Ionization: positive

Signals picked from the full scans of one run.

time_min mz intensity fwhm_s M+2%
4.16 616.386 6.0e3 2 -
4.16 616.548 5.7e3 2 -
4.16 615.558 3.9e3 2 -
4.16 616.221 3.9e3 2 -
4.16 623.886 6.1e3 2 -
4.17 623.721 5.6e3 3 -
4.17 623.067 3.8e3 2 -
4.17 375.233 6.7e3 2 -
4.17 624.721 3.7e3 2 -
4.18 272.936 8.8e3 4 -
4.18 255.942 1.2e4 2 -
4.18 257.979 3.8e3 2 -
4.19 830.413 4.9e3 4 -
4.20 213.144 7.6e3 2 -
4.20 357.136 5.0e3 4 -
4.21 471.183 1.7e4 2 -
4.21 357.140 5.3e3 3 -
4.22 255.945 1.2e4 5 -
4.23 226.178 5.9e3 2 -
4.23 266.170 5.0e3 2 -
4.23 261.107 7.5e3 2 -
4.23 237.002 5.7e3 4 -
4.24 307.182 3.9e3 3 -
4.25 218.151 6.2e3 7 -
4.26 356.074 4.0e3 3 -
4.26 282.907 4.0e3 5 -
4.27 126.991 5.8e3 7 -
4.28 188.127 1.0e4 3 -
4.28 470.134 5.2e3 2 -
4.28 472.132 4.8e3 2 -
4.29 290.074 1.1e4 4 -
4.29 202.216 9.3e3 2 -
4.29 218.148 5.3e3 3 -
4.29 292.073 5.2e3 4 -
4.29 218.974 4.1e3 10 -
4.30 255.942 1.2e4 4 -
4.30 282.907 4.0e3 7 -
4.31 526.253 3.8e3 2 -
4.31 353.227 3.8e3 3 -
4.31 219.896 3.7e3 2 -
4.32 272.933 9.3e3 27 -
4.33 236.999 6.7e3 14 -
4.34 262.236 1.5e4 2 -
4.34 218.974 4.2e3 3 -
4.37 218.151 6.1e3 7 -
4.37 257.975 4.3e3 15 -
4.38 90.526 5.1e3 136 -
4.38 244.225 4.3e3 3 -
4.39 215.092 5.4e3 21 -
4.39 226.215 4.0e3 2 -
4.40 245.135 5.6e3 3 -
4.40 163.075 4.8e3 3 -
4.40 219.899 3.8e3 6 -
4.40 323.079 3.7e3 2 -
4.40 177.952 6.0e3 20 -
4.40 256.954 3.9e3 33 -
4.41 237.002 6.4e3 2 -
4.41 216.098 6.3e3 2 -
4.41 126.994 5.6e3 3 -
4.42 181.085 2.0e4 2 -
4.43 210.183 4.4e3 3 -
4.43 320.083 3.9e3 2 -
4.44 126.990 5.6e3 3 -
4.44 229.139 3.8e3 3 -
4.45 218.974 4.0e3 5 -
4.46 56.966 3.9e3 215 -
4.46 901.833 8.3e3 3 -
4.46 901.587 6.3e3 3 -
4.46 147.037 4.9e3 3 -
4.47 901.707 9.8e3 3 -
4.47 236.999 6.4e3 5 -
4.48 218.151 6.3e3 3 -
4.48 901.462 4.2e3 3 -
4.48 399.771 3.9e3 6 -
4.50 165.046 7.2e3 120 -
4.51 927.343 1.6e4 3 -
4.51 927.218 1.5e4 4 -
4.51 927.715 7.3e3 3 -
4.51 926.969 5.6e3 3 -
4.51 192.137 3.7e3 3 -
4.51 362.885 2.8e4 2 -
4.51 188.918 1.6e4 2 -
4.51 316.052 1.6e4 1 -
4.51 318.875 1.2e4 2 -
4.51 101.950 1.1e4 146 -
4.51 100.111 7.5e3 1 -
4.51 77.038 6.4e3 2 -
4.51 229.139 4.6e3 10 -
4.52 255.942 1.5e4 2 -
4.52 927.088 9.8e3 4 -
4.52 126.990 6.5e3 5 -
4.52 927.841 4.7e3 3 -
4.53 261.110 6.3e3 3 -
4.54 257.975 4.2e3 17 -
4.54 218.974 4.1e3 5 -
4.56 557.218 7.2e3 2 -
4.56 558.228 5.8e3 2 -
4.56 282.903 3.8e3 2 -
4.58 82.014 8.0e3 220 -
4.58 236.999 6.2e3 4 -
